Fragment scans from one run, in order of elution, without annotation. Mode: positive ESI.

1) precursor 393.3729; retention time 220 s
71.0866  42
72.0904  30
149.0234  908
150.0259  999
151.0285  544
167.0344  102
168.0372  103
169.0377  73
263.1537  30
272.9406  35
280.1632  50
281.1657  94
376.2612  60
393.3684  54

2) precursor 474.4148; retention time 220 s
83.0837  42
88.1128  70
195.1377  305
325.3065  520
331.1910  56
401.2431  68
413.2603  89
414.2719  895
416.2879  42
439.3338  54
457.2845  44
457.3291  232
457.3405  102
474.4137  999

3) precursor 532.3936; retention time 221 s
88.1183  26
121.0636  31
277.2289  42
321.2514  30
338.1880  31
386.3431  49
403.2264  100
412.2488  34
473.2466  72
473.2693  91
497.3800  111
515.3582  239
515.4183  95
532.3934  999

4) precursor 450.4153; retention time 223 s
59.0628  999
60.0648  143
60.0822  130
88.1141  61
89.0598  45
149.0207  61
151.0943  73
151.0997  39
261.1370  37
346.2101  40
347.3156  860
391.2781  74
433.3853  356
450.4162  310

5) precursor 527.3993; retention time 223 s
59.0618  75
88.1143  47
137.0730  19
347.1523  30
347.2903  15
364.2648  30
407.2479  48
413.2614  86
414.2575  32
491.3864  53
509.3740  90
510.4130  90
518.8909  217
527.3931  999

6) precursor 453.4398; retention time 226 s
59.0635  395
88.1143  54
100.1103  61
102.1286  161
113.0625  39
123.1144  27
133.1009  14
239.1482  19
295.1934  63
333.1293  112
366.1949  23
418.3657  25
436.4029  77
453.4370  999

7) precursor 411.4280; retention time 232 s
59.0690  167
88.1121  494
101.1154  218
149.0186  662
150.0227  431
150.0404  133
151.0336  999
272.8857  269
324.3233  293
351.3195  203
393.3042  107
393.3755  323
393.3882  323
394.2919  915

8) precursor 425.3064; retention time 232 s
57.0724  56
155.1636  50
172.9779  71
202.9507  57
210.1852  78
239.1611  62
245.1556  116
260.9982  65
285.1879  91
313.1971  95
341.2489  323
365.2722  571
369.2452  323
425.3023  999

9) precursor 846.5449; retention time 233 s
184.0706  188
646.3978  19
682.3027  13
686.4115  22
686.4367  110
700.4492  19
700.4742  6
711.4602  26
728.4489  13
788.5462  21
828.5439  14
828.5605  32
846.5535  999

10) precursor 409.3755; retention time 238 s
57.0726  22
71.0875  36
113.1327  28
121.0281  18
149.0234  999
150.0268  494
167.0344  134
168.0372  62
262.1520  36
279.1591  53
280.1624  100
391.2881  21
392.2885  776
409.3750  253

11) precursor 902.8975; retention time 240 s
649.2104  21
650.2136  14
689.2410  24
690.2454  18
767.2875  54
768.2907  62
807.3195  38
808.3235  47
885.3654  557
886.3678  999
887.3710  38
902.8935  19

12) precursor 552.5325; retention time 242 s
88.1107  429
171.1197  36
499.4521  320
517.4584  561
535.4817  156
552.5331  999

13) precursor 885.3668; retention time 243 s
119.0859  7
377.0540  5
571.1641  15
611.1956  6
649.2087  50
689.2421  64
729.2720  20
767.2874  145
807.3192  114
882.5330  11
885.3644  999

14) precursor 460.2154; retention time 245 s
91.0540  208
119.0802  145
119.0843  601
400.0709  266
425.3390  366
443.3505  280
460.2166  999

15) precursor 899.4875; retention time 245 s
184.0749  30
661.4252  33
881.5861  75
890.3762  91
891.3702  999
892.3652  238
892.4049  85
896.5272  71

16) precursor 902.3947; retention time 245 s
571.1608  13
649.2101  43
689.2408  50
729.2719  16
767.2864  121
807.3182  100
882.5379  17
885.3635  999
886.3649  62
887.3182  11
902.3916  114

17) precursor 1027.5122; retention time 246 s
143.1166  97
143.1541  898
885.3552  72
891.3698  59
907.3419  196
908.3306  30
909.3672  48
943.2958  24
967.3555  528
975.3007  31
983.3214  37
983.4081  31
986.3139  70
1027.5103  999

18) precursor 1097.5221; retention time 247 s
391.2828  20
649.2277  11
767.2888  26
807.3193  24
882.5591  25
885.3613  999
886.3713  164
902.3917  178
902.8848  11
903.3931  37
908.3448  18
1097.5111  24

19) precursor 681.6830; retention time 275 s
59.0521  29
88.1109  24
88.1187  47
184.0723  51
291.1803  43
344.3507  999
621.3913  166
621.4117  208
636.4269  63
663.5411  97
664.4586  398

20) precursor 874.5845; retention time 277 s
184.0733  156
313.2739  7
578.3810  6
597.4872  121
633.4370  13
714.4711  170
728.4847  59
739.4757  15
740.4899  6
757.4899  10
856.5795  15
857.5171  25
874.5780  999

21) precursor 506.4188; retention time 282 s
88.0785  12
88.1129  709
116.1439  23
124.1215  21
265.0627  9
326.9852  13
366.3375  11
377.1871  38
428.3599  12
432.3788  18
433.3842  80
471.2264  9
489.3127  35
506.4190  999

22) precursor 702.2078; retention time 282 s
207.0311  35
223.0649  106
266.9932  96
267.0082  50
281.0527  191
297.0853  82
341.0174  282
355.0693  448
371.1004  428
429.0875  330
445.1202  345
667.1785  83
685.1769  51
702.2150  999

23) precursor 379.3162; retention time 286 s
154.9347  48
172.9458  80
196.9426  51
214.9505  281
214.9610  110
236.1374  149
256.9682  84
257.9801  39
258.9430  78
258.9645  81
275.0121  70
296.1651  104
319.1980  43
379.3218  999

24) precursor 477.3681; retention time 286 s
59.0629  383
245.1471  11
250.1792  17
308.1929  19
314.2684  6
352.8887  20
372.9862  7
373.1238  28
394.2425  7
459.3936  31
477.3702  999

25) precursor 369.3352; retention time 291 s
88.1130  85
100.0734  63
102.1312  38
109.1073  40
133.1015  35
197.1262  110
257.1183  130
308.9603  67
321.2109  95
324.3264  999
327.0681  114
352.2529  71
352.3388  57
369.3401  301

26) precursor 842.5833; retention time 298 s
184.0735  114
413.2583  7
680.6356  5
702.4987  9
722.4806  7
754.4843  14
780.8760  5
783.5056  12
807.5671  7
808.5644  12
808.5938  13
824.5532  12
824.5811  129
842.5853  999

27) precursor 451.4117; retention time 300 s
59.0635  208
60.0658  42
60.0829  40
88.1157  41
102.1281  88
149.0247  36
352.3543  58
364.2169  32
391.3138  89
410.3697  271
433.3528  37
433.4104  66
434.3357  132
451.4083  999

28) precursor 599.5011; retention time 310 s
59.0611  11
93.0819  7
119.0816  7
133.0992  8
313.2815  64
479.3357  35
479.3627  8
505.4743  56
555.4487  11
599.4993  999

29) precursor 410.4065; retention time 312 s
59.0644  256
88.1110  185
127.0843  286
149.0213  824
150.0268  930
151.0255  394
167.0327  214
168.0417  165
281.1548  449
393.2933  999
393.3111  168
393.3271  420
393.3726  783
410.4058  543

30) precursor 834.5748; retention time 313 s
184.0720  347
313.2731  999
385.2860  223
489.3003  118
623.4850  167
641.5006  518
641.5346  102
649.4829  136
649.5203  747
774.4219  112
774.5319  112
776.4913  149
799.5699  189
800.5760  76

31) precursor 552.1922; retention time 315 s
207.0307  199
221.0871  175
223.0637  240
266.9971  272
281.0547  356
297.0830  128
341.0160  191
355.0685  914
371.1003  999
386.9685  485
429.0894  155
445.1177  266
517.4703  121
552.1947  732

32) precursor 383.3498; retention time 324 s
81.0717  34
83.0869  18
88.1126  38
95.0867  23
135.1171  19
149.1341  19
157.0991  20
322.9910  34
323.2246  21
325.2904  36
331.3353  67
349.3470  134
365.3214  26
366.3732  999

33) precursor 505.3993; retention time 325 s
59.0620  999
88.1143  183
123.1230  37
165.0939  173
167.0688  262
167.0738  87
209.0782  635
427.3631  209
445.3662  285
470.3798  146
487.4133  149

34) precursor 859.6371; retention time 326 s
184.0734  52
301.1407  14
413.2661  999
469.3253  23
469.3631  160
801.5743  11
859.6472  833

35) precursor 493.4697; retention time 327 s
60.0847  25
102.1282  533
103.1326  190
123.1146  17
308.1072  27
364.1750  78
392.2842  34
420.3877  78
430.3709  118
430.3869  31
448.3514  40
476.2807  17
476.3035  41
493.4716  999

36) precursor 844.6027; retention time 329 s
184.0734  232
397.2934  23
398.2909  20
453.3960  17
661.4829  27
716.4903  53
740.5161  20
785.4529  30
786.6091  12
808.5828  32
810.5986  165
826.5949  353
826.6450  17
844.6021  999

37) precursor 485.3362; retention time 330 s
59.0599  178
59.0661  46
59.0751  23
88.1143  56
467.3429  43
468.4267  128
485.3331  999

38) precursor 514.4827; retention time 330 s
57.0717  29
88.1144  398
413.2606  68
454.3884  101
497.4208  64
514.4869  999

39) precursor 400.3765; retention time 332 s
67.0562  100
85.0634  74
88.0759  47
88.1141  999
95.0474  47
113.0621  176
131.0732  53
271.1540  399
352.3973  32
382.4003  156
383.2677  157
383.2833  220
383.3280  66
383.3593  669

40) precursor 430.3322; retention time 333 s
88.1133  207
102.1307  458
165.0895  133
166.0945  334
177.0901  138
184.0714  999
189.0761  142
192.1178  179
264.2685  328
324.3031  280
389.3384  204
413.3890  158
421.3331  213
430.3384  798

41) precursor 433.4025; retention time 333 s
59.0602  14
71.0895  12
88.1157  26
149.0215  23
211.0938  7
329.3388  17
354.8869  17
411.2453  28
433.4022  999

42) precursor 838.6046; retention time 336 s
184.0733  135
578.5226  22
779.4413  10
780.5489  999

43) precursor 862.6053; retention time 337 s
184.0731  114
619.4734  29
679.4930  10
718.4916  11
743.4721  19
775.5786  11
777.5295  67
802.5196  20
804.5535  999
804.6119  44
804.6942  11
862.6087  402

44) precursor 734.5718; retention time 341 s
184.0721  142
264.2598  18
282.2775  90
327.0884  26
356.9678  42
429.3694  23
430.4022  23
536.5034  107
554.5117  345
572.4954  18
572.5270  484
593.4982  27
609.2516  187
734.5632  999

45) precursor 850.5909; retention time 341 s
184.0725  159
311.2816  9
429.3854  24
667.5375  13
765.5176  41
790.4953  32
791.4551  56
791.5054  34
792.5285  42
792.5573  43
792.5864  27
832.5857  151
833.5895  11
850.5852  999

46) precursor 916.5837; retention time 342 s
271.0172  10
491.3955  7
627.5525  11
639.5347  35
733.5200  115
831.5528  10
856.4647  7
857.4532  20
857.5059  128
858.5436  21
898.6386  15
899.5930  7
916.5766  999

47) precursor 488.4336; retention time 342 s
89.0602  237
133.0895  97
165.0869  323
191.1155  231
289.0145  569
359.1967  317
359.2107  317
428.3584  173
430.3676  520
453.4131  534
471.3227  999
471.3344  726
488.4304  924

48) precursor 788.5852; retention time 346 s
184.0729  999
313.2746  35
339.2876  52
577.5204  144
647.4998  177
730.5364  882

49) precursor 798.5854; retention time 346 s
113.1332  28
149.0229  299
167.0334  64
184.0715  113
261.1551  39
279.1562  88
390.0544  27
391.2834  999
408.3121  48
483.3614  35
496.3422  40
575.4918  27
593.5014  22
740.5659  37

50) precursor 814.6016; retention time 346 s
184.0734  171
603.5551  11
673.5206  12
755.4880  14
756.5546  999
780.5432  14
814.5920  608

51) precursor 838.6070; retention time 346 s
184.0721  109
653.5517  10
780.5523  999
838.5978  259

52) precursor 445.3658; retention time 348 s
139.0760  46
175.1159  97
185.1148  263
186.1207  143
259.1953  47
289.2934  223
307.3011  162
385.3545  210
399.3681  87
417.3618  139
428.3155  181
428.3727  285
428.3934  111
445.3624  999

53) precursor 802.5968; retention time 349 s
146.9821  40
184.0733  94
597.4858  90
619.4670  951
743.4593  999
799.9732  35

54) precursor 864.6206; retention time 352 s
184.0719  260
604.5425  16
781.5538  37
804.5109  23
806.5684  999
861.8250  11

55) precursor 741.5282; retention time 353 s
162.9543  17
184.0732  33
444.2114  17
503.2888  14
542.4787  15
558.4658  39
600.5009  107
666.4830  21
682.4506  204
703.5585  16
704.5884  19
725.5436  25
725.5652  11
741.5261  999

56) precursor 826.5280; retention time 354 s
184.0722  457
621.5043  51
627.5340  220
643.4655  362
651.5315  75
767.4658  297
767.5110  63
767.5400  65
768.5458  260
768.5671  116
806.5776  50
808.5814  739
823.9408  85
826.5223  999

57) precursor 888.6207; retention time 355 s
184.0724  123
627.5580  10
628.5242  30
628.5568  15
652.5574  11
753.3125  19
793.3344  11
802.5342  12
803.5350  72
828.5534  17
830.5642  999
871.3766  343
878.5230  11

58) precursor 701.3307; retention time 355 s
184.0736  999
264.2662  67
521.5057  355

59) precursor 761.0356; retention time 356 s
184.0730  172
185.0748  31
444.2167  38
478.3288  61
478.3468  31
502.5041  29
524.3097  35
618.5413  26
620.5121  45
632.9142  65
682.4500  60
703.5828  174
731.4926  28
761.0383  999

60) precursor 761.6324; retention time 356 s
184.0726  414
185.0786  26
478.3292  17
478.3412  17
524.3014  16
598.4857  16
620.4681  31
620.4911  20
620.5262  14
633.4202  14
682.4476  14
703.5722  999
718.4479  16
759.1088  19

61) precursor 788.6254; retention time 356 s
184.0733  180
502.3288  7
599.5061  16
603.5384  10
604.5123  7
605.5106  17
645.4460  5
647.4993  152
729.4941  12
770.6072  6
780.5572  77
785.9968  6
786.1013  6
788.6230  999

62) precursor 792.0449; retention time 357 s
184.0740  999
369.3513  250
370.3543  340
404.3868  161
405.3909  153
524.3090  132
603.5357  940
619.4695  111
743.4534  167
744.4575  147
780.5558  759
781.5552  470
782.5679  478
792.0398  488

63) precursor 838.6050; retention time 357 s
184.0731  122
780.5510  999
838.6029  210

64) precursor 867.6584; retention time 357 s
184.0737  117
651.5380  13
780.5515  999
784.5621  12
807.5444  10
808.5637  22
808.5892  10
809.5756  171

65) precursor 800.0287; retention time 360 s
184.0727  112
391.2860  100
392.2883  95
478.3289  193
502.3275  240
524.3120  163
525.3105  40
597.4912  49
599.5089  46
660.4065  53
780.5536  41
782.5743  56
795.5184  60
800.0285  999

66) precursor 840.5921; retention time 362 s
184.0735  158
657.4887  11
781.4813  10
782.5682  999
840.5983  536

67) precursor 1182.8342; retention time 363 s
622.4888  29
745.4816  100
778.5364  235
779.5395  110
779.5745  28
780.5547  65
782.5903  48
783.5690  28
804.5489  661
805.5552  309
806.5667  58
828.5447  34
829.5610  28
1182.8184  999

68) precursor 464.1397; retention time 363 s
73.0487  32
147.0684  71
148.0683  23
149.0634  35
207.0269  34
325.9758  21
326.9837  81
341.0182  92
342.0156  101
343.0150  999
430.0886  30
431.0864  665
447.1200  869
464.1464  494

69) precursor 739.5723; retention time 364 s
184.0736  18
313.2778  16
413.2669  6
516.5057  7
534.5042  9
534.5406  10
556.5034  138
597.4866  15
598.4948  100
679.4767  6
680.4989  246
737.2142  6
739.5659  999

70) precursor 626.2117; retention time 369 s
147.0656  26
207.0314  83
223.0625  188
265.0200  28
266.9999  263
281.0510  376
297.0780  84
341.0196  258
355.0693  884
371.1025  960
429.0874  202
445.1191  352
519.1343  64
626.2128  999

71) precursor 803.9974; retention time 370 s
184.0737  625
185.0788  53
579.5292  73
599.5113  43
621.4829  396
715.4736  33
745.4781  382
758.5711  31
780.5375  87
782.5663  701
783.5728  999
784.5753  499
784.6231  39
802.0002  59

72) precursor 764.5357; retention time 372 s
184.0733  34
313.2744  12
327.2898  11
340.2849  12
579.5337  783
623.5019  999
764.5286  710

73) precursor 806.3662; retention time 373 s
86.0982  42
125.0003  103
166.0626  24
184.0732  999
184.8570  38
184.9625  55
185.1683  39
478.3283  27
496.3390  67
550.3287  38
623.5027  31
803.9946  234
806.3567  21

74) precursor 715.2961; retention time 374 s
184.0702  212
574.4942  999

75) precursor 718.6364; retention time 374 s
86.0981  27
125.0003  69
166.0629  11
184.0733  999
185.0760  388
700.5817  114
716.2981  49

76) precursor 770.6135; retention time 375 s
184.0736  236
579.5343  154
580.5371  202
581.5411  999
753.5507  94
758.5677  13

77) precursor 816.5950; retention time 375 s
184.0736  213
758.5679  999
782.5707  82
783.5724  76
807.5743  17
808.5790  13
816.5955  513

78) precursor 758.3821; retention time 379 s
86.0977  54
124.9996  124
166.0623  29
184.0722  999
184.8583  97
184.9663  60
185.0642  92
185.1677  77
478.3272  36
496.3381  109
502.3279  47
520.3359  19
575.5001  46
756.1493  272

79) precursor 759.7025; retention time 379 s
86.0977  54
124.9997  133
166.0624  28
184.0723  999
184.8577  74
184.9627  51
185.0745  436
479.3309  18
496.3408  39
497.3422  52
502.3298  16
503.3308  24
576.5079  33
757.1500  193

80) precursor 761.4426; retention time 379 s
125.0001  37
184.0735  999
185.0766  488
186.0779  355
187.0802  56
759.1432  70

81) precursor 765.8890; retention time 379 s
184.0690  35
328.2871  28
341.2870  18
579.5315  95
580.5317  999
581.5619  17
623.4968  48
624.4068  17
624.5069  566
625.5181  69
706.5095  11
761.5779  23

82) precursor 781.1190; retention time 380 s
146.9821  113
184.0739  349
575.5090  73
576.5083  152
597.4854  265
598.4883  641
721.4743  276
722.4805  999
758.5707  238
759.5750  112
760.5831  59

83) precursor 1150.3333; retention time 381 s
184.0731  181
503.3475  20
723.4847  23
758.5688  999
759.5718  956
760.5734  363
761.5801  62
780.5450  120
781.5554  252
782.5613  482
783.5257  22
783.5701  443
784.5743  276
1150.3394  365

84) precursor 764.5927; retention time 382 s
184.0732  17
327.2879  15
340.2832  15
575.5056  10
579.5347  999
623.5022  364

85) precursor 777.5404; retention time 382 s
478.3280  169
479.3338  18
490.2949  13
502.3281  188
503.3354  26
575.5026  68
576.5047  14
637.4169  25
649.4197  51
649.9198  18
664.2616  23
737.4462  33
758.5694  39
777.5406  999

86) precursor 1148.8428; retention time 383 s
184.0729  102
575.5017  14
597.4750  31
597.4954  11
598.4901  24
721.4748  89
722.4808  41
758.5658  971
759.5711  412
760.5775  30
780.5483  999
781.5522  577
782.5621  87
1148.8363  663

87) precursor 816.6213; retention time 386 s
184.0732  140
758.5696  999
808.5856  14
816.6190  206

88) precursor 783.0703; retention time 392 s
86.0978  14
124.9997  27
184.0733  999
185.0765  79
496.3429  11
722.4801  11
748.4984  10
758.5701  61
759.5689  52
780.0717  13
780.5521  65
781.0659  19
781.5558  64
783.0651  50

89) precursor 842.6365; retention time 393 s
184.0733  124
659.4995  29
759.5744  12
783.4926  29
784.5827  999
842.6263  207

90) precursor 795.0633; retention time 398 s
184.0738  999
185.0761  193
611.4985  183
612.4999  128
735.4865  194
736.4910  142
758.5686  256
759.5682  206
780.5443  243
781.5583  330
782.5673  129
784.5862  541
785.5853  123
795.0581  394

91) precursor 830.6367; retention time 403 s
184.0732  135
647.4999  119
771.4905  127
772.5841  999

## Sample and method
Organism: Mus musculus
Genotype: db/db
Enos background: +/+
Material: plasma
Health: diabetic
Project: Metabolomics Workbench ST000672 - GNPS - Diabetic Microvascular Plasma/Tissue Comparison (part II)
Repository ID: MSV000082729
